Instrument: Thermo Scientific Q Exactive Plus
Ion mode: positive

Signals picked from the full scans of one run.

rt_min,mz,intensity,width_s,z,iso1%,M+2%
12.31,744.392,9.8e5,4,3,111,-
12.31,105.070,7.2e5,9,-,-,-
12.31,793.413,6.1e5,5,-,-,-
12.31,808.088,6.0e5,4,-,-,-
12.31,121.065,5.8e5,3,-,-,-
12.31,281.247,5.3e5,4,-,-,-
12.32,172.169,2.7e6,3,-,-,-
12.32,700.366,1.8e6,3,3,78,-
12.32,399.325,1.5e6,2,1,26,-
12.32,715.042,1.3e6,3,3,122,-
12.32,332.316,1.3e6,3,-,-,-
12.32,302.269,1.3e6,2,-,-,-
12.32,258.279,8.5e5,5,-,-,-
12.32,304.284,8.4e5,4,-,-,-
12.32,763.728,7.9e5,3,3,103,-
12.32,749.052,7.2e5,3,3,100,-
12.32,646.473,5.8e5,5,-,-,-
12.32,778.405,5.7e5,3,3,128,-
12.33,244.263,1.7e6,4,-,-,-
12.33,656.341,1.5e6,6,3,94,-
12.33,685.691,1.4e6,3,3,102,-
12.33,671.016,1.2e6,3,3,134,-
12.33,572.400,1.1e6,8,1,35,36
12.33,734.378,9.3e5,3,3,86,-
12.33,705.026,8.9e5,3,3,104,-
12.33,719.702,8.6e5,3,3,107,-
12.33,931.468,8.1e5,3,2,96,-
12.33,953.983,7.4e5,4,-,-,-
12.33,690.498,5.8e5,5,1,33,-
12.33,602.447,5.7e5,6,-,-,-
12.35,316.284,3.6e6,3,1,17,-
12.35,541.394,1.6e6,7,1,36,-
12.35,453.305,1.5e6,6,1,23,-
12.35,887.442,1.2e6,3,2,96,-
12.35,641.665,1.1e6,3,3,101,-
12.35,909.455,9.3e5,3,2,91,-
12.35,675.676,8.8e5,3,3,94,-
12.35,690.352,8.4e5,4,3,91,-
12.35,193.049,6.6e5,6,-,-,-
12.35,464.332,6.5e5,5,2,52,-
12.35,486.345,6.0e5,5,2,51,-
12.35,442.319,5.5e5,5,2,69,-
12.35,563.376,5.4e5,6,-,-,-
12.35,530.371,5.1e5,5,2,47,-
12.35,420.306,5.1e5,5,-,-,-
12.36,821.403,1.8e6,4,2,105,-
12.36,843.416,1.6e6,3,2,103,-
12.36,865.429,1.3e6,3,2,101,-
12.36,612.315,1.1e6,3,3,88,-
12.36,597.974,1.1e6,2,-,-,-
12.36,534.345,1.1e6,5,-,-,-
12.36,582.964,1.0e6,2,-,-,-
12.36,626.991,1.0e6,2,3,72,-
12.36,661.001,8.5e5,3,3,95,-
12.36,481.298,7.2e5,9,1,26,-
12.36,646.325,7.0e5,3,3,121,-
12.36,383.330,6.0e5,3,-,-,-
12.36,938.959,4.8e5,3,-,-,-
12.37,799.390,2.5e6,3,2,62,-
12.37,777.377,2.3e6,4,2,75,-
12.37,214.253,8.7e5,7,-,-,-
12.37,872.419,7.7e5,4,2,77,-
12.37,553.613,6.7e5,2,3,90,-
12.37,631.650,6.7e5,3,3,96,-
12.37,894.432,6.0e5,3,2,110,-
12.39,733.350,3.0e6,4,2,77,-
12.39,755.363,3.0e6,3,2,71,-
12.39,828.393,1.2e6,3,2,90,-
12.39,806.379,1.1e6,4,2,99,-
12.39,850.405,9.0e5,4,2,77,-
12.39,724.838,5.8e5,4,-,-,-
12.39,746.850,5.4e5,2,-,-,-
12.39,716.324,5.1e5,3,-,-,-
12.40,689.324,3.8e6,3,2,73,-
12.40,667.311,3.8e6,4,2,72,-
12.40,711.337,3.4e6,4,2,82,-
12.40,612.170,2.8e6,3,1,39,-
12.40,344.643,2.0e6,5,2,45,-
12.40,324.130,1.8e6,4,2,49,-
12.40,740.340,1.8e6,4,2,78,-
12.40,762.353,1.7e6,3,2,98,-
12.40,577.133,1.6e6,3,-,-,-
12.40,784.366,1.5e6,3,2,66,-
12.40,615.314,1.5e6,4,1,39,52
12.40,382.243,1.5e6,6,1,19,-
12.40,591.317,1.4e6,4,1,28,-
12.40,149.023,1.1e6,6,-,-,-
12.40,658.798,1.1e6,3,-,-,-
12.40,680.811,9.8e5,3,2,48,-
12.40,690.090,9.3e5,2,-,-,-
12.40,636.785,8.1e5,4,2,70,-
12.40,702.824,7.9e5,4,-,-,-
12.40,180.102,7.9e5,3,-,-,-
12.40,650.284,7.5e5,3,-,-,-
12.40,333.135,5.6e5,3,-,-,-
12.40,672.298,5.1e5,5,-,-,-
12.40,177.054,4.8e5,4,-,-,-
12.41,645.298,3.8e6,4,2,70,-
12.41,647.252,3.4e6,5,1,36,15
12.41,623.285,3.2e6,3,2,57,-
